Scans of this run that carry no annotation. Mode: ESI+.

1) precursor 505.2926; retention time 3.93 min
503.2529 | 4
490.2763 | 4
366.1718 | 4
273.1319 | 16
272.1279 | 100
260.1285 | 10
138.0907 | 13
133.0854 | 6
120.0808 | 5
107.0482 | 4
89.0604 | 4

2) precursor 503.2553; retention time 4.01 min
380.1410 | 5
379.1338 | 27
366.1697 | 23
273.1319 | 20
272.1282 | 100
260.1317 | 6
254.1188 | 4
138.0899 | 18
107.0494 | 6

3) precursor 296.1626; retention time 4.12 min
286.1658 | 17
285.1594 | 100
284.1508 | 6
283.1436 | 20
272.1469 | 8
271.1426 | 30
270.1337 | 21
269.1284 | 16
256.1183 | 5
226.1414 | 7
225.1388 | 20
224.1338 | 7
212.1293 | 22
211.1233 | 35
197.1080 | 6
180.1021 | 10
166.0844 | 6
165.0766 | 4
164.0706 | 26
136.0746 | 22
126.0891 | 14
125.0824 | 22
124.0751 | 33
110.0595 | 16
96.0826 | 4
83.0862 | 7

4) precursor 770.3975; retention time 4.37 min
467.2227 | 9
466.2194 | 40
339.1187 | 5
305.1803 | 6
304.1750 | 11
303.1700 | 72
181.1050 | 9
180.1012 | 100
137.0601 | 9

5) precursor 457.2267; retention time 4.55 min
343.2532 | 4
342.2510 | 29
341.2477 | 100
324.2422 | 11
323.2373 | 42
314.2602 | 5
313.2526 | 30
305.2272 | 9
299.2370 | 23
295.2415 | 9
283.2429 | 8
283.2057 | 13
281.2265 | 13
265.1946 | 8
255.2118 | 5
249.1605 | 4
241.1940 | 4
241.1586 | 6
215.1424 | 5
213.1606 | 5
211.1414 | 4
201.1633 | 4
199.1489 | 5
187.1481 | 6
185.1319 | 4
173.1311 | 6
171.1153 | 4
163.1467 | 8
161.0962 | 4
147.1176 | 7
145.1004 | 7
143.0856 | 4
135.0795 | 7
133.1015 | 4
121.1001 | 7
107.0836 | 6

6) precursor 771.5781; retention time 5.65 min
391.2846 | 9
374.2773 | 6
373.2724 | 23
362.2757 | 4
361.2729 | 13
358.2826 | 7
357.2773 | 25
356.2649 | 4
355.2664 | 11
345.2697 | 5
344.2672 | 29
343.2632 | 100
339.2660 | 6
326.2538 | 5
325.2538 | 14
309.2557 | 6
283.2407 | 5

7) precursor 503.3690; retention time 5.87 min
503.3736 | 100
501.3505 | 54
500.3468 | 33
315.1932 | 7

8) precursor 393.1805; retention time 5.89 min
393.1809 | 100
378.1585 | 4
376.1502 | 2
334.1598 | 4
333.1573 | 7
321.1511 | 2
320.1539 | 4
319.1417 | 5
317.1669 | 5
309.2596 | 2
302.1373 | 3
300.1405 | 8
299.1381 | 19
288.1400 | 3
285.1226 | 2
272.1236 | 2
271.1175 | 3
243.1481 | 3
196.0763 | 4

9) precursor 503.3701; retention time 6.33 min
503.3705 | 100
501.3582 | 77
500.3364 | 8
487.3680 | 5
486.3698 | 6
485.3616 | 12
483.3421 | 5
357.2396 | 5
315.1937 | 9
167.1054 | 5

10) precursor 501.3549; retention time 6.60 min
501.3571 | 100
499.3392 | 19
483.3473 | 7
475.2155 | 10
468.2961 | 9
467.2976 | 43
465.2882 | 5
460.2551 | 11
459.2479 | 48
441.2374 | 8
339.2882 | 17
149.0953 | 7

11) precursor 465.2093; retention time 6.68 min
437.1875 | 22
435.1544 | 5
420.1832 | 5
419.1786 | 38
411.3608 | 5
401.1694 | 8
383.1624 | 10
355.2160 | 6
189.1268 | 34
175.1117 | 10
150.0992 | 9
149.0950 | 100

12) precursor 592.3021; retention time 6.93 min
592.2964 | 6
466.2381 | 14
460.2387 | 5
443.2341 | 4
442.2285 | 24
304.1738 | 5
303.1685 | 18
302.1561 | 19
301.1547 | 100
300.1412 | 4
299.1390 | 10
181.1046 | 5
180.1011 | 34

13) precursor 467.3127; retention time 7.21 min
467.3142 | 28
465.3112 | 6
464.3042 | 11
357.2282 | 4
317.2448 | 5
189.1290 | 5
151.1024 | 5
150.0993 | 18
149.0959 | 100
95.0844 | 5

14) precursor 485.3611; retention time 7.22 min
485.3596 | 100
483.3442 | 4
321.2254 | 3
155.0085 | 3

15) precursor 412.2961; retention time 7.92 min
377.3248 | 17
376.3187 | 100
329.2002 | 9
311.1892 | 20
293.1760 | 7
169.0229 | 5
113.0005 | 14

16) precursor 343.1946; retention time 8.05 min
343.1950 | 100
281.1095 | 3
241.0768 | 3
183.0349 | 4
171.0284 | 3
165.0293 | 4
137.0255 | 3
121.0993 | 4

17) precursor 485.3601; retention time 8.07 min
485.3582 | 100
483.3365 | 3
322.2789 | 13
321.2767 | 63

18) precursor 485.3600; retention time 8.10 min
485.3591 | 100
483.3483 | 28
454.3424 | 10
451.3122 | 7
322.2758 | 10
321.2768 | 46
187.0327 | 4

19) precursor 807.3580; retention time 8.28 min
807.3607 | 53
696.3094 | 7
695.3071 | 14
584.2569 | 9
583.2526 | 26
472.2039 | 14
471.1997 | 50
360.1498 | 16
359.1467 | 100
248.0965 | 10
247.0936 | 86
135.0411 | 23

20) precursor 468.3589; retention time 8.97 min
468.3558 | 100
305.2823 | 15
204.0770 | 9
186.0638 | 14
165.0922 | 5

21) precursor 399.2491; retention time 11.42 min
353.6778 | 37
353.1785 | 25
352.6792 | 100
347.1389 | 6
345.1663 | 6
344.6614 | 12
342.0211 | 6
291.0760 | 7
280.0739 | 9
278.0786 | 36
271.1092 | 17
264.0529 | 6
263.0466 | 7
262.0494 | 28
222.0155 | 6
147.1167 | 16

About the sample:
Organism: Mus musculus
Mass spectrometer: impact
Method: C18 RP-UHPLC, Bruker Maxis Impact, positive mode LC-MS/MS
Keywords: GNPS, Metabolomics, mus musculus
Accession: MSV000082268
